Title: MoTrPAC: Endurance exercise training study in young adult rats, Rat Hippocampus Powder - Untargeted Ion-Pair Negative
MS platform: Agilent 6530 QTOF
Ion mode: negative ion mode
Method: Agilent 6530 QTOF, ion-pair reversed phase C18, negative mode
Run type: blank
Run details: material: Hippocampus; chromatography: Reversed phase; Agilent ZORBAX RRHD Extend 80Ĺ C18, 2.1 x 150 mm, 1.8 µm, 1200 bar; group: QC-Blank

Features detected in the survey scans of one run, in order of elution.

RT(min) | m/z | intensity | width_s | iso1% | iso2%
4.75 | 674.943 | 1.1e3 | 65 | - | -
4.75 | 504.939 | 9.0e2 | 14 | - | -
4.75 | 851.917 | 8.8e2 | 17 | - | -
4.75 | 525.900 | 8.8e2 | 10 | - | -
4.75 | 606.912 | 7.8e2 | 14 | - | -
4.75 | 710.922 | 7.7e2 | 8 | - | -
4.75 | 903.843 | 6.9e2 | 10 | - | -
4.75 | 114.949 | 6.7e2 | 6 | - | -
4.76 | 729.896 | 9.9e2 | 11 | - | -
4.76 | 831.862 | 8.0e2 | 10 | - | -
4.76 | 527.925 | 7.3e2 | 9 | - | -
4.76 | 636.973 | 6.8e2 | 6 | - | -
4.78 | 732.921 | 9.7e2 | 11 | - | -
4.78 | 734.926 | 8.3e2 | 10 | - | -
4.78 | 1122.956 | 7.3e2 | 8 | - | -
4.78 | 583.852 | 7.2e2 | 8 | - | -
4.78 | 847.795 | 6.7e2 | 11 | - | -
4.80 | 605.910 | 1.5e3 | 64 | - | -
4.80 | 662.921 | 8.0e2 | 7 | - | -
4.80 | 422.998 | 7.7e2 | 21 | - | -
4.80 | 762.903 | 7.0e2 | 7 | - | -
4.80 | 660.854 | 7.0e2 | 9 | - | -
4.81 | 765.823 | 9.3e2 | 16 | - | -
4.81 | 736.904 | 8.5e2 | 9 | - | -
4.81 | 685.808 | 6.7e2 | 4 | - | -
4.83 | 576.938 | 1.1e3 | 28 | - | -
4.83 | 1038.933 | 9.2e2 | 34 | - | -
4.83 | 608.913 | 8.6e2 | 11 | - | -
4.83 | 811.896 | 8.3e2 | 8 | - | -
4.84 | 587.939 | 1.2e3 | 32 | - | -
4.84 | 531.918 | 1.1e3 | 15 | - | -
4.84 | 693.921 | 1.0e3 | 10 | - | -
4.84 | 749.856 | 9.6e2 | 11 | - | -
4.84 | 982.023 | 9.5e2 | 35 | - | -
4.84 | 614.879 | 8.4e2 | 11 | - | -
4.84 | 843.807 | 8.2e2 | 4 | - | -
4.84 | 943.812 | 7.6e2 | 11 | - | -
4.84 | 648.918 | 6.7e2 | 18 | - | -
4.86 | 729.906 | 8.2e2 | 10 | - | -
4.86 | 710.873 | 8.1e2 | 10 | - | -
4.86 | 742.931 | 8.1e2 | 32 | - | -
4.86 | 603.910 | 7.6e2 | 9 | - | -
4.86 | 727.828 | 7.0e2 | 5 | - | -
4.88 | 593.953 | 1.5e3 | 21 | - | -
4.88 | 747.857 | 1.0e3 | 8 | - | -
4.88 | 472.967 | 9.8e2 | 9 | - | -
4.88 | 652.924 | 9.1e2 | 15 | - | -
4.88 | 605.805 | 9.1e2 | 9 | - | -
4.88 | 788.886 | 7.4e2 | 12 | - | -
4.88 | 714.960 | 7.1e2 | 30 | - | -
4.89 | 156.945 | 9.2e2 | 45 | - | -
4.89 | 160.940 | 8.7e2 | 11 | - | -
4.89 | 692.919 | 8.1e2 | 12 | - | -
4.89 | 482.981 | 7.6e2 | 8 | - | -
4.89 | 698.946 | 7.5e2 | 9 | - | -
4.89 | 632.889 | 7.2e2 | 8 | - | -
4.89 | 586.933 | 7.1e2 | 10 | - | -
4.89 | 730.927 | 7.0e2 | 11 | - | -
4.89 | 610.911 | 6.9e2 | 11 | - | -
4.91 | 732.933 | 1.2e3 | 19 | - | -
4.91 | 844.900 | 9.3e2 | 10 | - | -
4.91 | 683.825 | 8.0e2 | 14 | - | -
4.91 | 775.919 | 7.6e2 | 9 | - | -
4.91 | 688.913 | 7.2e2 | 24 | - | -
4.91 | 998.795 | 7.2e2 | 11 | - | -
4.93 | 199.851 | 1.2e3 | 46 | - | -
4.93 | 550.884 | 6.8e2 | 7 | - | -
4.94 | 704.907 | 8.9e2 | 19 | - | -
4.94 | 829.884 | 7.5e2 | 17 | - | -
4.94 | 655.964 | 6.7e2 | 7 | - | -
4.96 | 554.969 | 1.0e3 | 8 | - | -
4.96 | 635.942 | 9.2e2 | 14 | - | -
4.98 | 662.923 | 9.1e2 | 23 | - | -
4.98 | 631.874 | 6.7e2 | 9 | - | -
4.99 | 616.927 | 7.8e2 | 6 | - | -
4.99 | 431.944 | 7.5e2 | 7 | - | -
4.99 | 525.895 | 6.8e2 | 9 | - | -
4.99 | 893.899 | 6.6e2 | 6 | - | -
5.01 | 612.912 | 7.3e2 | 10 | - | -
5.03 | 705.883 | 1.1e3 | 24 | - | -
5.03 | 484.906 | 7.5e2 | 9 | - | -
5.04 | 492.943 | 7.9e2 | 27 | - | -
5.04 | 580.927 | 7.9e2 | 19 | - | -
5.04 | 711.882 | 7.8e2 | 11 | - | -
5.04 | 647.889 | 7.7e2 | 8 | - | -
5.04 | 660.855 | 7.1e2 | 7 | - | -
5.04 | 905.847 | 7.0e2 | 14 | - | -
5.06 | 625.881 | 1.3e3 | 19 | 62 | -
5.06 | 514.953 | 7.5e2 | 24 | - | -
5.06 | 390.965 | 7.1e2 | 11 | - | -
5.08 | 532.920 | 1.3e3 | 17 | - | -
5.08 | 614.922 | 1.1e3 | 16 | - | -
5.08 | 811.904 | 1.0e3 | 9 | - | -
5.08 | 680.820 | 9.0e2 | 8 | - | -
5.08 | 690.906 | 8.6e2 | 12 | - | -
5.08 | 132.924 | 7.2e2 | 11 | - | -
5.09 | 687.913 | 1.4e3 | 68 | - | -
5.09 | 670.864 | 8.9e2 | 11 | - | -
5.09 | 553.936 | 8.6e2 | 8 | - | -
5.09 | 232.975 | 6.9e2 | 16 | - | -
5.09 | 763.894 | 6.9e2 | 18 | - | -
5.09 | 703.882 | 6.8e2 | 10 | - | -
5.09 | 505.934 | 6.8e2 | 9 | - | -
5.11 | 689.903 | 1.0e3 | 15 | - | -
5.11 | 504.934 | 7.9e2 | 12 | - | -
5.13 | 199.852 | 9.6e2 | 12 | - | -
5.13 | 1080.945 | 7.8e2 | 6 | - | -
5.13 | 760.827 | 7.7e2 | 11 | - | -
5.13 | 654.940 | 7.4e2 | 16 | - | -
5.14 | 631.953 | 1.0e3 | 20 | - | -
5.14 | 656.951 | 1.0e3 | 13 | - | -
5.14 | 756.940 | 9.3e2 | 12 | - | -
5.14 | 545.012 | 7.5e2 | 13 | - | -
5.16 | 447.920 | 1.4e3 | 33 | - | -
5.16 | 574.947 | 1.3e3 | 28 | - | -
5.16 | 669.942 | 1.3e3 | 12 | - | -
5.16 | 732.916 | 1.0e3 | 7 | - | -
5.16 | 734.922 | 1.0e3 | 19 | - | -
5.16 | 632.953 | 9.3e2 | 67 | - | -
5.16 | 655.967 | 9.1e2 | 13 | - | -
5.16 | 531.921 | 8.6e2 | 6 | - | -
5.16 | 603.907 | 7.9e2 | 9 | - | -
5.16 | 708.879 | 7.8e2 | 14 | - | -
5.18 | 693.928 | 1.1e3 | 10 | - | -
5.18 | 692.913 | 1.1e3 | 13 | - | -
5.18 | 790.862 | 7.2e2 | 7 | - | -
5.19 | 156.945 | 1.5e3 | 7 | - | -
5.19 | 422.998 | 1.2e3 | 20 | - | -
5.19 | 751.930 | 9.2e2 | 26 | - | -
5.19 | 347.945 | 8.9e2 | 28 | - | -
5.19 | 665.855 | 8.6e2 | 27 | - | -
5.19 | 776.916 | 7.8e2 | 25 | - | -
5.19 | 787.886 | 7.6e2 | 9 | - | -
5.19 | 666.859 | 7.3e2 | 11 | - | -
5.19 | 712.870 | 7.1e2 | 14 | - | -
5.19 | 530.922 | 6.6e2 | 28 | - | -
5.21 | 623.881 | 1.3e3 | 24 | - | -
5.21 | 805.874 | 9.3e2 | 6 | - | -
5.21 | 831.868 | 8.4e2 | 18 | - | -
5.21 | 694.914 | 8.2e2 | 15 | - | -
5.21 | 737.969 | 7.5e2 | 9 | - | -
5.21 | 733.833 | 7.2e2 | 7 | - | -
5.21 | 710.923 | 6.6e2 | 9 | - | -
5.23 | 299.006 | 1.4e3 | 10 | - | -
5.23 | 672.870 | 8.3e2 | 9 | - | -
5.23 | 592.940 | 8.2e2 | 15 | - | -
5.23 | 767.821 | 7.5e2 | 12 | - | -
5.23 | 777.909 | 7.2e2 | 7 | - | -
5.23 | 620.999 | 7.2e2 | 29 | - | -
5.23 | 537.997 | 7.0e2 | 13 | - | -
5.24 | 598.958 | 1.2e3 | 24 | - | -
5.24 | 638.964 | 1.1e3 | 8 | - | -
5.24 | 216.854 | 9.1e2 | 11 | - | -
5.24 | 673.883 | 8.1e2 | 8 | - | -
5.24 | 695.922 | 7.7e2 | 20 | - | -
5.24 | 849.852 | 7.6e2 | 15 | - | -
5.24 | 824.850 | 7.1e2 | 8 | - | -
5.24 | 571.911 | 7.0e2 | 7 | - | -
5.26 | 291.989 | 1.6e3 | 45 | - | -
5.26 | 580.984 | 1.3e3 | 29 | - | -
5.26 | 392.965 | 1.2e3 | 35 | - | -
5.26 | 574.959 | 1.1e3 | 8 | - | -
5.26 | 607.905 | 1.1e3 | 80 | 63 | -
5.26 | 484.904 | 8.4e2 | 8 | - | -
5.26 | 613.982 | 7.7e2 | 14 | - | -
5.26 | 663.859 | 7.5e2 | 12 | - | -
5.26 | 764.827 | 7.5e2 | 8 | - | -
5.26 | 449.914 | 7.1e2 | 9 | - | -
5.28 | 516.954 | 1.7e3 | 11 | - | -
5.28 | 689.911 | 1.1e3 | 11 | - | -
5.28 | 727.899 | 9.1e2 | 26 | - | -
5.28 | 732.927 | 8.8e2 | 6 | - | -
5.28 | 649.877 | 6.7e2 | 12 | - | -
5.28 | 662.989 | 6.6e2 | 8 | - | -
5.28 | 694.907 | 6.5e2 | 10 | - | -
5.29 | 705.884 | 1.1e3 | 5 | - | -
5.29 | 586.937 | 1.0e3 | 23 | - | -
5.29 | 680.897 | 8.6e2 | 8 | - | -
5.29 | 780.865 | 6.6e2 | 8 | - | -
5.31 | 611.925 | 1.9e3 | 58 | 52 | -
5.31 | 762.963 | 9.8e2 | 10 | - | -
5.31 | 504.997 | 8.5e2 | 13 | - | -
5.31 | 680.956 | 8.3e2 | 12 | - | -
5.31 | 525.903 | 8.3e2 | 5 | - | -
5.31 | 685.914 | 7.0e2 | 21 | - | -
5.33 | 675.953 | 1.0e3 | 31 | - | -
5.33 | 650.926 | 8.3e2 | 16 | - | -
5.33 | 638.871 | 7.5e2 | 10 | - | -
5.33 | 698.956 | 6.6e2 | 11 | - | -
5.33 | 763.820 | 6.6e2 | 11 | - | -
5.34 | 711.926 | 1.1e3 | 34 | - | -
5.34 | 482.980 | 9.8e2 | 11 | - | -
5.34 | 562.988 | 8.8e2 | 37 | - | -
5.34 | 656.955 | 7.3e2 | 7 | - | -
5.34 | 609.924 | 7.0e2 | 14 | - | -
5.34 | 890.853 | 7.0e2 | 6 | - | -
5.34 | 615.956 | 6.7e2 | 16 | - | -
5.36 | 435.965 | 1.5e3 | 23 | - | -
5.36 | 625.872 | 9.5e2 | 6 | - | -
5.36 | 769.905 | 9.4e2 | 15 | - | -
5.36 | 576.938 | 8.8e2 | 29 | - | -
5.36 | 687.823 | 7.9e2 | 6 | - | -
5.38 | 822.845 | 7.2e2 | 9 | - | -
5.39 | 702.842 | 8.1e2 | 6 | - | -
5.39 | 144.923 | 8.0e2 | 12 | - | -
5.41 | 199.851 | 1.1e3 | 29 | - | -
5.41 | 747.863 | 1.0e3 | 14 | - | -
5.41 | 587.938 | 7.9e2 | 32 | - | -
5.43 | 573.966 | 1.3e3 | 49 | - | -
5.43 | 622.906 | 9.8e2 | 5 | - | -
5.43 | 534.912 | 7.8e2 | 13 | - | -
5.44 | 142.991 | 1.4e3 | 18 | - | -
5.44 | 668.938 | 9.4e2 | 25 | - | -
5.44 | 504.995 | 8.7e2 | 5 | - | -
5.44 | 689.905 | 7.7e2 | 7 | - | -
5.44 | 608.909 | 7.4e2 | 7 | - | -
5.44 | 823.846 | 7.2e2 | 8 | - | -
5.46 | 134.895 | 2.0e3 | 10 | - | -
5.46 | 504.934 | 1.2e3 | 32 | - | -
5.46 | 825.833 | 1.0e3 | 12 | - | -
5.46 | 669.932 | 7.9e2 | 7 | - | -
5.46 | 741.846 | 7.8e2 | 6 | - | -
5.46 | 965.999 | 7.0e2 | 5 | - | -
5.46 | 854.803 | 6.6e2 | 8 | - | -
5.48 | 514.955 | 9.7e2 | 15 | - | -
5.48 | 767.912 | 9.1e2 | 7 | - | -
5.49 | 590.868 | 9.4e2 | 9 | - | -
5.49 | 705.888 | 8.2e2 | 14 | - | -
5.49 | 710.923 | 7.0e2 | 4 | - | -
5.51 | 729.893 | 1.0e3 | 34 | - | -
5.51 | 628.923 | 9.2e2 | 12 | - | -
5.51 | 156.945 | 8.6e2 | 16 | - | -
5.51 | 822.778 | 8.4e2 | 11 | - | -
5.51 | 798.772 | 8.3e2 | 8 | - | -
5.51 | 829.876 | 8.0e2 | 5 | - | -
5.51 | 532.912 | 7.2e2 | 7 | - | -
5.53 | 687.909 | 9.2e2 | 22 | - | -
5.53 | 647.896 | 8.7e2 | 11 | - | -
5.53 | 733.920 | 6.6e2 | 10 | - | -
5.54 | 623.879 | 1.1e3 | 12 | - | -
5.54 | 497.982 | 9.8e2 | 57 | - | -
5.54 | 631.956 | 7.6e2 | 9 | - | -
5.56 | 531.918 | 9.9e2 | 28 | - | -
5.56 | 455.995 | 9.8e2 | 27 | - | -
5.56 | 504.999 | 7.6e2 | 10 | - | -
5.58 | 429.950 | 1.3e3 | 60 | - | -
5.58 | 744.923 | 1.1e3 | 81 | - | -
5.58 | 662.920 | 1.1e3 | 23 | - | -
5.58 | 1038.931 | 9.1e2 | 22 | - | -
5.58 | 471.938 | 6.7e2 | 10 | - | -
5.59 | 693.922 | 8.6e2 | 14 | - | -
5.59 | 392.964 | 7.1e2 | 6 | - | -
5.61 | 99.926 | 1.8e3 | 12 | - | -
5.61 | 485.031 | 1.6e3 | 8 | - | -
5.61 | 362.292 | 1.3e3 | 4 | - | -
5.63 | 491.964 | 1.3e3 | 22 | - | -
5.63 | 422.933 | 9.3e2 | 11 | - | -
5.63 | 707.881 | 9.0e2 | 7 | - | -
5.63 | 580.914 | 6.7e2 | 10 | - | -
5.64 | 675.899 | 7.3e2 | 13 | - | -
5.64 | 628.927 | 7.3e2 | 10 | - | -
5.64 | 771.888 | 6.8e2 | 12 | - | -
5.66 | 586.930 | 9.4e2 | 5 | - | -
5.66 | 347.947 | 8.9e2 | 11 | - | -
5.66 | 731.889 | 8.0e2 | 6 | - | -
5.68 | 533.954 | 9.4e2 | 16 | - | -
5.68 | 523.907 | 7.5e2 | 19 | - | -
5.68 | 741.851 | 7.0e2 | 10 | - | -
5.74 | 514.951 | 1.1e3 | 11 | - | -
5.76 | 455.993 | 8.6e2 | 12 | - | -
5.76 | 622.904 | 8.0e2 | 8 | - | -
5.78 | 216.854 | 1.3e3 | 23 | - | -
5.78 | 866.849 | 7.0e2 | 13 | - | -
5.79 | 142.991 | 1.0e3 | 9 | - | -
5.79 | 704.914 | 9.0e2 | 7 | - | -
5.79 | 664.888 | 6.6e2 | 10 | - | -
5.81 | 982.022 | 7.9e2 | 17 | - | -
5.81 | 629.914 | 7.8e2 | 12 | - | -
5.84 | 422.931 | 1.1e3 | 11 | - | -
5.86 | 118.925 | 2.0e3 | 16 | - | -
5.86 | 541.071 | 9.2e2 | 4 | - | -
5.86 | 177.912 | 7.7e2 | 6 | - | -
5.88 | 289.882 | 1.1e3 | 5 | - | -
5.88 | 249.978 | 8.9e2 | 6 | - | -
5.89 | 201.958 | 1.9e3 | 6 | - | -
5.89 | 119.035 | 1.2e3 | 8 | - | -
5.89 | 251.975 | 9.1e2 | 11 | - | -
5.94 | 966.002 | 1.3e3 | 9 | - | -
5.94 | 1023.977 | 1.1e3 | 21 | - | -
5.98 | 161.942 | 1.9e3 | 5 | - | -
5.98 | 137.898 | 1.9e3 | 3 | - | -
5.98 | 121.929 | 1.6e3 | 7 | - | -
5.98 | 345.275 | 1.6e3 | 6 | - | -
5.98 | 940.001 | 1.3e3 | 7 | - | -
5.98 | 318.264 | 8.5e2 | 5 | - | -
5.99 | 131.944 | 2.0e3 | 4 | - | -
5.99 | 500.106 | 1.8e3 | 4 | - | -
5.99 | 236.971 | 1.5e3 | 6 | - | -
5.99 | 580.173 | 1.4e3 | 4 | - | -
5.99 | 486.091 | 1.2e3 | 6 | - | -
5.99 | 514.121 | 1.2e3 | 5 | - | -
5.99 | 362.291 | 1.0e3 | 4 | - | -
5.99 | 114.935 | 1.0e3 | 36 | - | -
5.99 | 96.970 | 9.4e2 | 8 | - | -
5.99 | 120.931 | 8.4e2 | 6 | - | -
6.01 | 164.889 | 1.4e3 | 6 | - | -
6.01 | 158.891 | 9.8e2 | 5 | - | -
6.03 | 216.854 | 1.5e3 | 6 | - | -
6.03 | 161.889 | 1.2e3 | 6 | - | -
6.03 | 162.888 | 1.1e3 | 5 | - | -
6.03 | 582.960 | 1.0e3 | 5 | - | -
6.03 | 624.943 | 8.2e2 | 7 | - | -
6.03 | 230.869 | 7.3e2 | 9 | - | -
6.03 | 534.927 | 6.7e2 | 4 | - | -
6.04 | 511.016 | 1.1e3 | 4 | - | -
6.04 | 334.978 | 8.6e2 | 5 | - | -
6.06 | 458.971 | 6.8e2 | 9 | - | -
6.08 | 436.947 | 9.1e2 | 19 | - | -
6.09 | 176.988 | 8.6e2 | 18 | - | -
6.09 | 456.932 | 6.6e2 | 6 | - | -
6.11 | 957.971 | 1.3e3 | 7 | - | -
6.16 | 524.966 | 1.0e3 | 14 | - | -
6.16 | 398.951 | 7.2e2 | 13 | - | -
6.16 | 223.020 | 7.1e2 | 10 | - | -
6.18 | 642.938 | 9.9e2 | 8 | - | -
6.18 | 580.927 | 7.4e2 | 9 | - | -
6.18 | 316.979 | 7.0e2 | 14 | - | -
6.18 | 623.975 | 6.9e2 | 14 | - | -
6.19 | 434.951 | 1.4e3 | 21 | - | -
6.19 | 550.886 | 7.7e2 | 12 | - | -
6.21 | 158.940 | 1.3e3 | 10 | - | -
6.21 | 438.970 | 9.2e2 | 15 | - | -
6.21 | 724.922 | 8.5e2 | 7 | - | -
6.21 | 542.939 | 7.8e2 | 10 | - | -
6.21 | 400.974 | 6.8e2 | 6 | - | -
6.21 | 800.909 | 6.5e2 | 7 | - | -
6.23 | 518.951 | 2.0e3 | 12 | - | -
6.23 | 616.933 | 1.5e3 | 8 | - | -
6.23 | 424.001 | 1.5e3 | 9 | - | -
6.23 | 582.960 | 1.5e3 | 10 | - | -
6.23 | 682.945 | 1.3e3 | 8 | - | -
6.23 | 576.935 | 1.2e3 | 11 | - | -
6.23 | 658.941 | 1.1e3 | 11 | - | -
6.23 | 646.959 | 9.8e2 | 13 | - | -
6.23 | 258.991 | 9.2e2 | 7 | - | -
6.24 | 618.918 | 2.0e3 | 8 | - | -
6.24 | 574.965 | 1.6e3 | 10 | - | -
6.24 | 600.945 | 1.5e3 | 9 | - | -
6.24 | 616.955 | 1.4e3 | 13 | - | -
6.24 | 481.987 | 1.2e3 | 10 | - | -
6.24 | 524.970 | 1.0e3 | 12 | - | -
6.24 | 382.985 | 1.0e3 | 14 | - | -
6.24 | 552.884 | 8.3e2 | 9 | - | -
6.24 | 728.955 | 8.0e2 | 10 | - | -
6.24 | 782.928 | 7.1e2 | 9 | - | -
6.26 | 700.929 | 1.7e3 | 10 | - | -
6.26 | 562.984 | 1.6e3 | 12 | - | -
6.26 | 660.899 | 9.6e2 | 11 | - | -
6.26 | 674.934 | 9.6e2 | 4 | - | -
6.26 | 588.977 | 9.4e2 | 19 | - | -
6.26 | 716.876 | 8.8e2 | 8 | - | -
6.26 | 476.959 | 8.7e2 | 12 | - | -
6.26 | 606.970 | 8.3e2 | 21 | - | -
6.26 | 510.936 | 7.6e2 | 10 | - | -
6.28 | 299.006 | 1.8e3 | 17 | - | -
6.28 | 536.914 | 1.4e3 | 6 | - | -
6.28 | 456.994 | 1.3e3 | 15 | - | -
6.28 | 746.965 | 1.2e3 | 11 | - | -
6.28 | 704.975 | 1.2e3 | 9 | - | -
6.28 | 429.013 | 1.2e3 | 12 | - | -
6.28 | 698.932 | 1.1e3 | 8 | 66 | -
6.28 | 236.972 | 1.0e3 | 12 | - | -
6.28 | 716.927 | 9.8e2 | 7 | - | -
6.28 | 494.930 | 9.1e2 | 8 | - | -
6.28 | 736.890 | 8.2e2 | 11 | - | -
6.28 | 541.976 | 8.1e2 | 11 | - | -
6.28 | 638.969 | 7.4e2 | 5 | - | -
6.28 | 828.969 | 7.1e2 | 6 | - | -
6.28 | 490.987 | 7.0e2 | 14 | - | -
6.29 | 640.945 | 1.9e3 | 19 | - | -
6.29 | 634.921 | 1.0e3 | 9 | - | -
6.29 | 540.928 | 7.5e2 | 12 | - | -
6.31 | 722.949 | 1.4e3 | 13 | - | -
6.31 | 1052.947 | 1.2e3 | 43 | - | -
6.31 | 788.955 | 8.8e2 | 7 | - | -
6.31 | 581.987 | 8.0e2 | 9 | - | -
6.33 | 457.003 | 1.6e3 | 11 | - | -
6.33 | 571.958 | 1.5e3 | 16 | - | -
6.33 | 489.957 | 1.5e3 | 13 | - | -
6.33 | 580.011 | 1.2e3 | 14 | - | -
6.33 | 588.006 | 1.0e3 | 12 | - | -
6.33 | 532.979 | 8.0e2 | 12 | - | -
6.33 | 392.965 | 7.9e2 | 19 | - | -
6.34 | 502.972 | 1.6e3 | 9 | - | -
6.34 | 653.045 | 1.5e3 | 9 | - | -
6.34 | 590.989 | 1.4e3 | 6 | - | -
6.34 | 373.978 | 9.2e2 | 8 | - | -
6.34 | 519.047 | 7.8e2 | 8 | - | -
6.36 | 460.006 | 2.0e3 | 6 | - | -
6.36 | 440.054 | 2.0e3 | 6 | - | -
